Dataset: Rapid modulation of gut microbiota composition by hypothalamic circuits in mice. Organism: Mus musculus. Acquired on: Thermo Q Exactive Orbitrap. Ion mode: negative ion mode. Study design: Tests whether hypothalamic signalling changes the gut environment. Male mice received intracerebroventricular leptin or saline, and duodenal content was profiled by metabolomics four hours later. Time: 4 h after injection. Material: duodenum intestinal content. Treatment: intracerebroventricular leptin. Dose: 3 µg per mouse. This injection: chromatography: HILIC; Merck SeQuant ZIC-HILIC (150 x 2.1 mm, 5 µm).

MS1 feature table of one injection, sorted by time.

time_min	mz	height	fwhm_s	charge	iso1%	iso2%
12.81	229.9376	1.0e5	52	-	-	-
12.81	295.0898	9.1e4	13	-	-	-
12.81	121.0056	4.0e4	62	-	-	-
12.81	377.1678	2.4e4	19	-	-	-
12.81	137.0467	2.4e4	26	-	-	-
12.86	274.1043	3.6e5	13	-	-	-
12.86	171.0422	1.0e5	16	-	-	-
12.86	330.1417	9.5e4	13	-	-	-
12.86	242.0522	9.3e4	13	-	-	-
12.86	139.0049	5.0e4	71	-	-	-
12.86	144.9246	4.2e4	45	-	-	-
12.86	384.0834	3.1e4	26	-	-	-
12.86	62.9854	2.7e4	29	-	-	-
12.91	273.0378	7.4e5	10	-	-	-
12.91	334.1257	1.7e5	16	-	-	-
12.91	549.1660	1.4e5	32	-	-	-
12.91	254.0154	1.2e5	77	-	-	-
12.91	336.5956	6.4e4	13	-	-	-
12.91	396.1378	5.8e4	26	-	-	-
12.97	301.1307	3.9e5	13	-	-	-
12.97	333.1417	1.7e5	22	-	-	-
12.97	360.1526	1.6e5	19	-	-	-
12.97	232.9316	1.6e5	81	-	-	-
12.97	235.9264	1.4e5	22	-	-	-
12.97	395.1245	1.3e5	19	-	-	-
12.97	562.2491	1.1e5	13	-	-	-
12.97	260.0885	8.4e4	16	-	-	-
12.97	233.9304	7.7e4	52	-	-	-
12.97	248.9605	6.4e4	29	-	-	-
12.97	249.9424	4.8e4	48	-	-	-
12.97	171.0674	3.0e4	29	-	-	-
13.02	216.0995	8.6e5	13	-	-	-
13.02	175.0258	2.0e5	61	-	-	-
13.02	248.9220	1.6e5	42	-	-	-
13.02	189.0525	1.2e5	16	-	-	-
13.02	208.9351	9.1e4	16	-	-	-
13.02	290.0992	8.5e4	19	-	-	-
13.02	467.3016	6.2e4	244	-	-	-
13.02	159.9731	5.6e4	26	-	-	-
13.02	182.9777	5.5e4	26	-	-	-
13.02	63.9926	5.2e4	74	-	-	-
13.02	344.1575	3.9e4	19	-	-	-
13.02	187.8617	3.8e4	29	-	-	-
13.02	246.9880	3.8e4	52	-	-	-
13.02	170.0582	3.4e4	71	-	-	-
13.07	233.0783	4.2e5	16	-	-	-
13.07	86.0001	3.2e5	97	-	-	-
13.07	413.1790	2.9e5	16	-	-	-
13.07	437.2520	1.6e5	13	-	-	-
13.07	164.9581	1.2e5	26	-	-	-
13.07	96.0100	6.7e4	87	-	-	-
13.07	255.0292	3.8e4	52	-	-	-
13.07	174.0030	3.5e4	26	-	-	-
13.07	197.9639	3.4e4	26	-	-	-
13.07	281.2487	3.0e4	26	-	-	-
13.07	129.0319	3.0e4	29	-	-	-
13.13	363.1523	3.2e5	13	-	-	-
13.13	129.9770	2.6e5	32	-	-	-
13.13	317.1466	1.8e5	13	-	-	-
13.13	235.9539	1.4e5	32	-	-	-
13.13	321.0876	1.0e5	35	-	-	-
13.13	102.9578	9.1e4	29	-	-	-
13.13	467.2619	8.0e4	13	-	-	-
13.13	203.9373	7.8e4	65	-	-	-
13.13	116.9299	7.0e4	29	-	-	-
13.13	514.2834	6.4e4	68	-	-	-
13.13	315.1312	5.7e4	22	-	-	-
13.13	160.8432	5.1e4	29	-	-	-
13.13	119.9482	5.0e4	26	-	-	-
13.13	258.9155	4.3e4	29	-	-	-
13.13	91.0974	3.7e4	45	-	-	-
13.13	245.9471	3.6e4	26	-	-	-
13.13	118.9054	3.2e4	19	-	-	-
13.18	268.0784	2.0e5	19	-	-	-
13.18	142.9763	9.7e4	29	-	-	-
13.18	217.9923	6.1e4	42	-	-	-
13.18	141.0318	4.6e4	186	-	-	-
13.18	162.9835	4.2e4	68	-	-	-
13.18	178.0521	4.0e4	48	-	-	-
13.18	154.0159	2.4e4	26	-	-	-
13.23	246.1096	5.0e5	13	-	-	-
13.23	96.9704	3.5e5	32	-	-	-
13.23	434.1893	9.4e4	19	-	-	-
13.23	157.9773	7.6e4	32	-	-	-
13.23	73.9708	3.8e4	97	-	-	-
13.23	232.9445	3.4e4	19	-	-	-
13.29	202.0841	4.2e5	16	-	-	-
13.29	132.8692	1.8e5	45	-	-	-
13.29	273.1204	1.2e5	19	-	-	-
13.29	182.9977	1.1e5	35	-	-	-
13.29	373.2094	1.0e5	16	-	-	-
13.29	134.8662	9.9e4	42	-	-	-
13.29	61.9865	5.6e4	19	-	-	-
13.29	107.9951	4.5e4	29	-	-	-
13.29	162.8403	3.9e4	29	-	-	-
13.29	153.0316	3.6e4	77	-	-	-
13.29	239.0779	3.0e4	87	-	-	-
13.29	181.9483	2.7e4	19	-	-	-
13.29	311.2232	2.4e4	22	-	-	-
13.34	538.2986	3.4e5	13	-	-	-
